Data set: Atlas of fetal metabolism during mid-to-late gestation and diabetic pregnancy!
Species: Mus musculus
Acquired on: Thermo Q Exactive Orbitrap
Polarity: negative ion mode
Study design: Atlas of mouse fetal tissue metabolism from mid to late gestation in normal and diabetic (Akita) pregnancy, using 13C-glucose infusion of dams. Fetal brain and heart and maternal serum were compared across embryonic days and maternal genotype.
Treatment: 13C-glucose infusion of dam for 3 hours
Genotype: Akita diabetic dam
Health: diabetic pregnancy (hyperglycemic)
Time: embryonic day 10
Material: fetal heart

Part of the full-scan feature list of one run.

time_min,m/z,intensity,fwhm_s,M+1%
12.98,369.0563,2.4e4,37,-
12.98,253.0753,1.6e4,30,-
12.98,173.1171,1.6e4,37,-
12.98,331.0084,1.3e4,27,-
13.04,112.9356,7.3e4,23,-
13.04,183.0273,4.1e4,33,-
13.04,173.1269,2.6e4,33,-
13.04,191.9593,1.7e4,13,-
13.04,337.0256,1.5e4,37,-
13.04,249.9981,1.5e4,16,-
13.04,309.0267,1.4e4,34,-
13.04,171.9985,1.3e4,16,-
13.04,504.1490,1.3e4,30,-
13.04,204.9973,1.3e4,17,-
13.04,209.0187,1.3e4,40,-
13.09,225.0026,5.9e4,20,-
13.09,152.9846,2.4e4,27,-
13.09,224.0186,1.6e4,17,-
13.09,241.9637,1.4e4,110,-
13.09,222.9983,1.3e4,24,-
13.15,230.9848,1.3e4,398,-
13.20,171.9693,4.4e4,17,-
13.20,163.9859,4.0e4,99,-
13.20,209.0077,3.3e4,20,-
13.20,160.9679,3.2e4,155,-
13.20,127.9795,1.3e4,13,-
13.26,208.9745,4.6e4,21,-
13.26,317.8723,2.7e4,27,-
13.32,276.9306,2.7e4,182,-
13.32,206.0080,1.5e4,20,-
13.37,198.9527,1.1e5,176,-
13.37,260.9278,1.9e4,97,-
13.43,182.8982,2.9e4,44,-
13.43,266.9312,1.5e4,86,-
13.43,264.9420,1.5e4,75,-
13.49,187.1184,2.0e5,28,7
13.49,220.9348,6.1e4,148,-
13.49,300.9011,2.9e4,117,-
13.49,209.1003,2.6e4,28,-
13.49,219.9385,1.9e4,97,-
13.49,307.0776,1.4e4,24,-
13.49,134.9238,1.2e4,264,-
13.55,197.9563,3.0e4,144,-
13.55,261.0028,1.5e4,21,-
13.55,199.9522,1.3e4,176,-
13.61,258.9197,2.7e4,183,-
13.61,320.8938,1.6e4,122,-
13.61,322.8826,1.4e4,73,-
13.67,225.0026,1.9e5,25,9
13.67,136.9604,6.6e4,275,-
13.67,184.9360,1.7e4,62,-
13.72,180.9876,4.0e4,32,-
13.72,298.9120,3.1e4,117,-
13.72,184.9515,2.5e4,66,-
13.72,167.0083,2.2e4,21,-
13.79,241.9929,7.9e4,21,-
13.79,182.9407,1.5e4,32,-
13.79,428.0143,1.3e4,210,-
13.84,183.0286,3.6e4,46,-
13.84,184.9361,2.0e4,32,-
13.90,218.9703,7.1e4,17,-
13.90,96.9584,3.4e4,35,-
13.90,267.0134,2.0e4,25,-
13.90,402.8123,1.9e4,21,-
13.96,260.8724,1.9e5,28,-
13.96,118.9406,1.2e5,28,-
13.96,182.9558,9.5e4,155,-
13.96,282.8543,6.8e4,28,-
13.96,358.8489,5.9e4,24,-
13.96,380.8306,3.8e4,31,-
13.96,471.9591,2.1e4,28,-
13.96,280.8591,1.9e4,28,-
13.96,342.8635,1.9e4,24,-
13.96,268.0087,1.8e4,32,-
13.96,240.8945,1.8e4,28,-
13.96,456.8260,1.5e4,24,-
13.96,276.8462,1.3e4,25,-
14.02,252.9978,7.2e4,32,-
14.02,322.8467,1.8e4,21,-
14.02,254.0044,1.5e4,14,-
14.02,300.8523,1.4e4,21,-
14.02,123.9004,1.3e4,261,-
14.02,434.8436,1.3e4,28,-
14.08,186.9867,6.6e4,21,-
14.08,182.9869,6.2e4,31,-
14.08,105.9342,1.8e4,482,-
14.19,182.9368,6.5e4,14,-
14.19,184.9514,2.5e4,90,-
14.25,94.9914,2.0e5,97,-
14.31,226.9931,8.2e4,17,-
14.31,183.0027,6.8e4,17,-
14.31,358.8363,2.3e4,49,-
14.31,380.8180,1.4e4,45,-
14.37,158.9237,1.8e5,28,-
14.37,340.8381,1.6e5,24,-
14.37,362.8203,5.5e4,24,-
14.37,438.8148,5.3e4,24,-
14.37,178.9136,2.9e4,28,-
14.37,460.7971,2.7e4,24,-
14.37,416.8325,2.0e4,35,-
